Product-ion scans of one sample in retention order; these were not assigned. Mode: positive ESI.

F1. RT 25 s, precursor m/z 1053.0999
Large (over 10%): 132.101,136.061,922.011,923.012
Small (up to 10%): 496.804,864.354,923.999,1005.952

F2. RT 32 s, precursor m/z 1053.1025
Large (over 10%): 132.101,922.011,923.008
Small (up to 10%): 220.039,265.247,761.020,920.661,921.115,922.600,924.017

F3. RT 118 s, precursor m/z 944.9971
Large (over 10%): 132.984,177.026,192.964,348.036,526.728,567.877,571.701,620.739,648.809,666.985,674.982,682.870,737.768,766.987,785.668,885.959,904.856,933.033,944.986,945.004

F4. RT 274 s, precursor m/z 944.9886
Large (over 10%): 104.108,140.062,157.082,168.035,175.027,390.209,397.210,399.170,430.225,496.211,528.650,560.874,574.829,574.867,622.142,646.573,660.819,662.747,696.811,740.027,745.819,812.177,813.231,816.107,879.781,893.995,912.323,944.983

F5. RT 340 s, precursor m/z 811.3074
Large (over 10%): 135.001,144.076,151.071,184.079,186.847,282.015,327.222,364.836,378.831,408.035,409.165,419.930,425.137,426.135,427.138,481.727,489.181,550.807,551.516,560.836,629.291,633.772,641.749,662.250,706.995,730.875,771.502
Small (up to 10%): 304.967

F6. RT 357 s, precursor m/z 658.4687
Large (over 10%): 216.874,242.286,244.264,245.267,246.282,338.259,593.091
Small (up to 10%): 56.921,242.096,259.125,314.916,358.866,374.872,377.223,379.272,385.960,409.168,437.193,438.211,462.867,507.754,507.924,521.131,530.224,544.160,566.987,601.009,619.878

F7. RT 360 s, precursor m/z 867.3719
Large (over 10%): 453.166,454.169,455.169
Small (up to 10%): 102.029,165.069,184.168,239.271,256.215,406.759,431.223,437.192,438.186,443.239,452.659,453.252,453.417,454.662,454.903,455.118,456.169,557.104,605.529,693.094,734.812,759.052

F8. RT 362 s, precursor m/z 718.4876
Large (over 10%): 184.074,304.284,305.286,437.192
Small (up to 10%): 96.015,163.146,287.180,297.131,302.259,307.162,362.013,377.177,394.773,397.222,438.188,451.937,459.170,486.166,491.039,528.244,543.173,565.057,575.501,595.146,604.464,620.536,673.738,708.910

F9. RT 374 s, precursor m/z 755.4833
Large (over 10%): 184.071,316.891,318.308,409.989,437.191,438.195,439.198,439.244,638.797
Small (up to 10%): 119.083,184.102,276.286,287.796,304.114,340.130,343.130,379.303,380.012,432.942,440.753,448.928,453.176,507.087,569.152,574.852,581.007,590.127,686.381

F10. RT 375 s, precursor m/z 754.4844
Large (over 10%): 137.060,175.116,178.059,184.077,216.061,246.764,286.186,305.106,352.776,437.193,437.244,437.936,438.197,438.327,439.189,502.794,546.848,552.838,607.086,607.492,627.025,666.862,674.951
Small (up to 10%): 303.144,381.132,485.994,670.954,696.081

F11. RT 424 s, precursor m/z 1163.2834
Large (over 10%): 242.284,243.288,922.005
Small (up to 10%): 130.922,135.008,156.930,183.234,201.052,230.987,244.287,245.041,321.237,364.878,532.505,536.158,606.547,697.351,806.572,837.685,839.498,839.671,841.717,923.024,924.007,945.008,1122.237,1145.020,1161.762

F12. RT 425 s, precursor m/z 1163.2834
Large (over 10%): 242.284,243.285,922.010
Small (up to 10%): 109.988,132.988,175.030,241.160,244.279,365.148,443.219,449.249,472.176,576.321,601.145,610.215,737.417,765.369,781.567,806.137,858.129,871.563,905.604,920.802,924.007,927.449,933.160,1074.894,1100.904

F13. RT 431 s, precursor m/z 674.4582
Large (over 10%): 184.074,184.167,242.285,243.294,341.301,433.172,447.207
Small (up to 10%): 119.029,119.083,138.051,162.046,187.083,187.108,195.004,227.193,235.900,241.139,261.916,267.938,268.198,343.261,348.837,371.148,384.076,394.900,617.010,637.572,657.394

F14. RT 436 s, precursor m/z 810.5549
Large (over 10%): 101.869,135.149,140.901,177.111,184.072,192.961,207.997,223.157,264.267,286.987,291.225,295.096,366.134,415.250,466.251,482.312,535.436,570.262,627.548,629.516,712.164,781.595
Small (up to 10%): 90.060,319.281,365.220,415.331,528.906,750.527

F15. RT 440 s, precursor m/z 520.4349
Large (over 10%): 184.073,242.283,243.286
Small (up to 10%): 100.968,109.027,124.934,124.994,130.083,135.117,140.067,142.119,147.120,149.181,163.047,176.049,181.032,184.040,190.094,235.123,241.188,243.069,264.982,265.140,301.135,315.163,332.044,339.284,395.247

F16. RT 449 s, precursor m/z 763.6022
Large (over 10%): 184.072,185.080,186.078
Small (up to 10%): 89.057,111.961,138.056,162.049,170.079,185.117,239.232,247.239,284.129,293.146,305.919,341.124,394.998,421.304,437.199,480.306,498.857,504.976,521.077,522.934,546.193,546.388,593.566,760.583,761.582

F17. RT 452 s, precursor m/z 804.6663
Large (over 10%): 184.072,185.077,661.607
Small (up to 10%): 81.934,109.098,175.917,204.088,213.134,251.919,280.905,307.266,369.240,397.381,502.167,502.911,514.307,595.180,619.700,625.568,633.238,662.617,689.635,739.541,745.575,766.635,790.558,802.226,804.663

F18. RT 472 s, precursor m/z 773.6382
Large (over 10%): 109.097,127.011,138.049,146.982,164.005,177.127,184.073,185.076,205.128,252.278,264.267,265.247,265.282,311.314,322.243,339.285,339.349,361.280,407.938,437.191,566.357,574.554,575.052,631.554,633.578
Small (up to 10%): 413.255,450.104,614.612

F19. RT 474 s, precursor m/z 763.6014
Large (over 10%): 184.073,185.076,186.080,759.576
Small (up to 10%): 87.094,138.051,159.988,173.112,188.069,216.926,258.147,264.269,313.331,347.898,350.837,409.011,467.369,478.047,505.141,592.825,619.567,625.516,627.520,643.316,667.630,726.569,760.570,761.595

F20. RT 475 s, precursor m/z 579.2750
Large (over 10%): 120.087,287.999,576.428,579.276
Small (up to 10%): 119.081,124.934,161.096,177.053,184.081,225.088,227.109,263.089,279.151,280.105,283.145,292.105,301.160,339.298,343.209,372.152,411.128,440.415,451.197,478.273,496.082,562.259,574.356,576.731

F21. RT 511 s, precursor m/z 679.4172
Large (over 10%): 98.980,138.051,184.073,204.085,242.134,245.800,253.103,263.234,264.278,267.122,269.121,325.265,383.142,384.392,403.171,408.300,495.405,496.340,533.566,536.504,552.326,589.326,607.434,625.378,663.457,664.436,676.645,679.417

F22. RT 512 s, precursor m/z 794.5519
Large (over 10%): 123.115,162.135,179.146,184.072,185.075,186.081,229.148,266.888,495.407,496.411,513.224,528.321,536.443,601.525,605.551,606.554,607.554,613.484,617.503,636.511,735.521,790.613,792.533
Small (up to 10%): 142.121,447.376,455.285,618.502,638.480

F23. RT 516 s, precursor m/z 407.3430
Large (over 10%): 184.071,264.269,407.342
Small (up to 10%): 58.978,72.085,89.055,146.109,177.127,178.184,182.154,184.026,184.102,185.093,186.125,191.179,193.036,195.122,196.125,203.177,229.081,251.234,257.154,262.248,264.303,265.267,333.356,380.116,386.347

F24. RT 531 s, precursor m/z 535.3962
Large (over 10%): 216.064,223.061,283.261,366.365,397.367,398.371
Small (up to 10%): 81.067,119.085,124.941,137.097,140.067,150.074,153.059,155.008,169.062,177.092,177.111,228.180,264.270,279.288,282.287,397.241,397.285,461.230,477.329,497.296,520.372,520.505

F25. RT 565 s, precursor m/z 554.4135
Large (over 10%): 87.041,121.100,143.090,177.116,199.132,264.269,265.271,278.278,282.278,337.350,380.382,411.385,412.389,516.511,517.510,534.520,535.526,551.638
Small (up to 10%): 117.094,125.059,175.135,216.169,252.265,253.261,267.279,296.292,356.077,535.363

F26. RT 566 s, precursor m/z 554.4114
Large (over 10%): 157.119,176.139,179.098,182.192,252.262,264.268,265.271,266.286,278.282,282.281,349.239,380.385,411.383,412.386,412.420,454.213,504.512,516.510,534.521,535.529,552.408
Small (up to 10%): 177.114,278.800,279.291,296.289,476.419,534.396,535.340

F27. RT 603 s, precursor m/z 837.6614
Large (over 10%): 88.047,111.148,125.004,131.119,175.122,181.192,184.072,205.194,242.307,258.176,263.231,305.971,311.297,361.276,375.330,480.114,575.481,578.528,597.490,599.521,601.525,709.508,719.455,722.519,748.481,780.586,804.411,837.663

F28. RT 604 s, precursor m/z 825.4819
Large (over 10%): 104.104,122.096,146.980,163.101,184.073,185.078,206.051,275.197,279.228,290.995,305.982,306.976,336.201,566.409,615.993,766.573,767.547,823.483,825.489
Small (up to 10%): 164.013,166.061,264.277,487.306,575.405,642.485,643.634,764.517,822.662

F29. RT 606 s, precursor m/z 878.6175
Large (over 10%): 123.113,159.127,168.084,177.119,184.074,184.153,252.263,254.059,257.215,264.267,265.268,268.002,305.983,518.490,519.499,521.213,536.500,537.515,576.506,603.461,604.513,676.228,690.648,698.552,699.562,700.566,758.398,860.621

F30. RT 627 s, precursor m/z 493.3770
Large (over 10%): 82.006,149.128,177.011,182.077,229.178,249.162,251.039,253.039,253.078,265.782,310.103,310.831,327.115,330.817,367.805,383.812,405.328,405.386,405.486,406.331,407.349,408.425,423.208,433.322,451.331,452.355,454.328,455.341

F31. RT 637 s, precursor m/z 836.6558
Large (over 10%): 81.076,99.081,117.089,131.035,171.120,184.070,184.107,203.146,229.967,539.394,541.913,656.614,721.465,776.584,778.616,780.575,782.561,834.602,836.655
Small (up to 10%): 87.044,121.098,197.092,340.229,505.338,654.665,657.585,671.495,740.610

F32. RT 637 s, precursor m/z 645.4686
Large (over 10%): 109.097,115.072,142.938,164.954,173.152,181.203,194.893,195.140,248.206,255.052,258.984,264.275,278.265,307.186,313.268,314.271,333.206,335.223,392.254,397.332,426.197,459.272,508.399,513.076,611.551,643.532,643.612,645.466

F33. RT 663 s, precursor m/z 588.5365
Large (over 10%): 313.172,540.775,588.538
Small (up to 10%): 124.089,227.984,238.156,241.209,245.193,252.275,293.254,294.816,309.329,313.274,334.210,393.885,397.340,423.137,445.653,452.016,458.263,474.303,543.399,572.528,580.025,583.952,584.216,584.659,586.592

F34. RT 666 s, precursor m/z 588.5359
Large (over 10%): 117.068,121.105,140.084,167.003,184.078,193.069,194.015,239.029,257.183,283.018,283.148,313.268,319.036,336.850,340.772,356.899,389.750,462.341,521.376,540.563,554.396,586.453,586.539,586.610,588.537
Small (up to 10%): 416.860,455.862,581.980

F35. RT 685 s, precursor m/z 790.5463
Large (over 10%): 87.041,115.076,117.088,126.088,147.048,164.008,177.117,178.121,184.073,185.075,221.871,221.974,231.208,386.973,397.274,428.249,605.553,627.537,649.513,650.511,655.506,666.473,709.377,722.787,734.383,786.556,788.516,788.620

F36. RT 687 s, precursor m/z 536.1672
Large (over 10%): 60.908,147.063,148.068,149.043,150.043,151.043,167.056,221.084,262.254,281.050,281.296,282.277,283.287,299.063,299.303,300.063,301.061,326.970,327.962,345.976,346.974,359.023,415.039,416.032
Small (up to 10%): 223.119,282.057,302.064,344.976

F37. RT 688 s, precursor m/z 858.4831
Large (over 10%): 84.052,99.078,102.970,109.025,111.044,119.084,120.085,134.074,135.078,147.068,185.086,200.003,206.144,260.186,263.138,265.083,268.020,271.135,277.097,279.338,413.218,415.216,427.251,428.258,429.257,453.236,841.461,856.496

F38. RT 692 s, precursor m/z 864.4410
Large (over 10%): 99.056,117.094,119.081,120.090,131.065,172.123,184.091,196.863,214.969,254.129,279.088,282.142,295.113,313.257,415.220,417.201,428.194,428.257,429.253,430.179,430.256,527.357,605.551,726.553,819.592,862.339,862.654,864.438

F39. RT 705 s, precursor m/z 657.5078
Large (over 10%): 86.096,105.066,131.033,133.087,158.961,179.183,212.143,215.165,216.924,243.227,297.162,308.232,319.230,340.292,348.942,361.273,367.328,386.093,479.144,543.479,588.525,655.444,657.504
Small (up to 10%): 163.146,233.171,294.902,325.893,655.348

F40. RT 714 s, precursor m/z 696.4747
Large (over 10%): 90.977,135.080,140.958,141.161,144.074,149.094,175.135,208.212,213.111,288.093,293.204,363.167,399.144,419.234,455.158,455.200,456.202,511.262,512.269,554.500,567.323,568.325,623.387,624.389,625.396,645.377,679.452,693.569

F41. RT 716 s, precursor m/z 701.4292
Large (over 10%): 184.073,625.388,645.367,646.371,647.373
Small (up to 10%): 107.969,108.082,146.990,157.118,184.045,185.090,215.138,228.146,229.147,267.215,367.327,369.345,372.240,430.080,464.355,568.319,576.493,624.375,634.497,648.361,648.389,686.387,698.936

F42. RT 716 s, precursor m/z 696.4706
Large (over 10%): 73.922,139.113,140.065,175.135,208.889,250.913,338.164,350.290,363.281,435.891,455.197,455.386,474.286,511.262,512.264,567.324,567.386,568.328,623.382,623.442,623.480,624.386,625.385,631.485,645.360,694.624
Small (up to 10%): 225.145,369.338

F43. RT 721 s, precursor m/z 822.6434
Large (over 10%): 87.045,100.918,115.074,184.073,229.139,246.905,252.269,264.271,265.264,313.261,326.235,341.191,393.160,521.277,532.442,620.438,667.813,723.616,750.529,756.537,822.645
Small (up to 10%): 283.028,327.284,623.105,628.719,657.497,758.539,783.003

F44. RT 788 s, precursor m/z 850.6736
Large (over 10%): 94.011,131.037,135.004,150.105,183.124,184.072,185.101,185.133,188.120,190.102,191.098,344.001,396.168,404.889,479.345,545.371,558.794,617.538,640.798,661.623,721.455,780.544,783.658,788.612,794.611,795.603,808.003,850.674

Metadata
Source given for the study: Homo sapiens
MS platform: maXis
Preparation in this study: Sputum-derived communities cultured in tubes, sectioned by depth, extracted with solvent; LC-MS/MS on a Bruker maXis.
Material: sputum culture section
Treatment: tobramycin
Data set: 3D WinCF Tubes
